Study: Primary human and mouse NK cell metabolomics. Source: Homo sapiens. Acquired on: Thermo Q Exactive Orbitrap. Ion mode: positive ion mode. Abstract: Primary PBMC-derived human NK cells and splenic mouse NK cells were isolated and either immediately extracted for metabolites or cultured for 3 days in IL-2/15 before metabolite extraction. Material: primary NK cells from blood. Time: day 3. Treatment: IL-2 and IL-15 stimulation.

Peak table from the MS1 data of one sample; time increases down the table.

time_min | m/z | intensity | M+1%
7.31 | 110.027 | 1.0e5 | -
7.31 | 85.042 | 3.8e4 | -
7.37 | 185.032 | 9.9e4 | -
7.37 | 367.149 | 7.2e4 | -
7.37 | 210.072 | 6.4e4 | -
7.37 | 85.052 | 5.9e4 | -
7.37 | 434.143 | 4.3e4 | -
7.42 | 130.034 | 1.2e5 | -
7.42 | 130.059 | 1.1e5 | -
7.42 | 128.071 | 9.9e4 | -
7.42 | 315.114 | 8.8e4 | -
7.42 | 532.170 | 6.8e4 | -
7.47 | 315.127 | 5.5e4 | -
7.47 | 88.058 | 4.0e4 | -
7.47 | 581.138 | 3.9e4 | -
7.47 | 80.050 | 3.1e4 | -
7.52 | 695.131 | 1.1e5 | -
7.52 | 717.114 | 1.1e5 | -
7.52 | 87.056 | 5.8e4 | -
7.52 | 116.034 | 3.8e4 | -
7.58 | 155.042 | 1.2e5 | -
7.58 | 426.046 | 1.1e5 | -
7.58 | 392.033 | 7.1e4 | -
7.58 | 542.067 | 4.7e4 | -
7.58 | 524.056 | 2.8e4 | -
7.58 | 428.036 | 2.6e4 | -
7.58 | 993.273 | 1.6e4 | -
7.63 | 686.096 | 7.3e4 | -
7.63 | 86.060 | 5.8e4 | -
7.63 | 637.134 | 4.0e4 | -
7.63 | 325.112 | 1.8e4 | -
7.68 | 270.063 | 1.0e5 | -
7.68 | 576.191 | 5.3e4 | -
7.68 | 178.058 | 4.2e4 | -
7.68 | 87.044 | 4.1e4 | -
7.68 | 361.182 | 3.0e4 | -
7.68 | 157.074 | 2.8e4 | -
7.68 | 112.076 | 2.0e4 | -
7.68 | 870.741 | 1.8e4 | -
7.68 | 112.108 | 1.7e4 | -
7.74 | 249.095 | 1.1e5 | -
7.74 | 288.074 | 8.6e4 | -
7.74 | 101.060 | 6.0e4 | -
7.74 | 96.045 | 4.3e4 | -
7.74 | 575.207 | 4.0e4 | -
7.74 | 310.056 | 3.5e4 | -
7.74 | 423.181 | 3.5e4 | -
7.74 | 193.094 | 3.4e4 | -
7.74 | 100.040 | 2.0e4 | -
7.74 | 205.086 | 2.0e4 | -
7.74 | 124.087 | 1.9e4 | -
7.74 | 214.179 | 1.9e4 | -
7.74 | 229.199 | 1.7e4 | -
7.74 | 211.169 | 1.7e4 | -
7.74 | 321.314 | 1.6e4 | -
7.74 | 366.372 | 1.5e4 | -
7.74 | 115.095 | 1.2e4 | -
7.79 | 76.040 | 1.3e5 | -
7.79 | 203.113 | 8.8e4 | -
7.79 | 210.087 | 7.4e4 | -
7.79 | 98.060 | 4.7e4 | -
7.79 | 241.079 | 4.3e4 | -
7.79 | 381.078 | 2.4e4 | -
7.79 | 473.118 | 2.4e4 | -
7.79 | 341.155 | 2.3e4 | -
7.79 | 449.131 | 2.2e4 | -
7.79 | 228.111 | 2.0e4 | -
7.79 | 119.090 | 1.6e4 | -
7.79 | 173.132 | 1.6e4 | -
7.79 | 112.051 | 1.6e4 | -
7.79 | 107.086 | 1.4e4 | -
7.79 | 191.143 | 1.1e4 | -
7.85 | 198.052 | 1.2e5 | -
7.85 | 195.002 | 9.3e4 | -
7.85 | 118.061 | 8.6e4 | -
7.85 | 324.128 | 7.1e4 | -
7.85 | 179.048 | 6.9e4 | -
7.85 | 427.150 | 5.4e4 | -
7.85 | 346.046 | 5.3e4 | -
7.85 | 288.118 | 4.5e4 | -
7.85 | 254.018 | 4.5e4 | -
7.85 | 212.108 | 4.4e4 | -
7.85 | 981.832 | 4.3e4 | -
7.85 | 352.054 | 3.7e4 | -
7.85 | 347.155 | 3.4e4 | -
7.85 | 475.082 | 3.1e4 | -
7.85 | 190.070 | 3.0e4 | -
7.85 | 568.182 | 3.0e4 | -
7.85 | 175.107 | 2.4e4 | -
7.85 | 519.177 | 1.8e4 | -
7.85 | 132.065 | 1.6e4 | -
7.85 | 332.322 | 1.3e4 | -
7.89 | 130.044 | 1.1e5 | -
7.89 | 212.104 | 1.1e5 | -
7.89 | 148.070 | 7.4e4 | -
7.89 | 981.499 | 5.9e4 | -
7.89 | 944.651 | 4.4e4 | -
7.89 | 967.604 | 4.4e4 | -
7.89 | 148.040 | 4.1e4 | -
7.89 | 967.382 | 4.1e4 | -
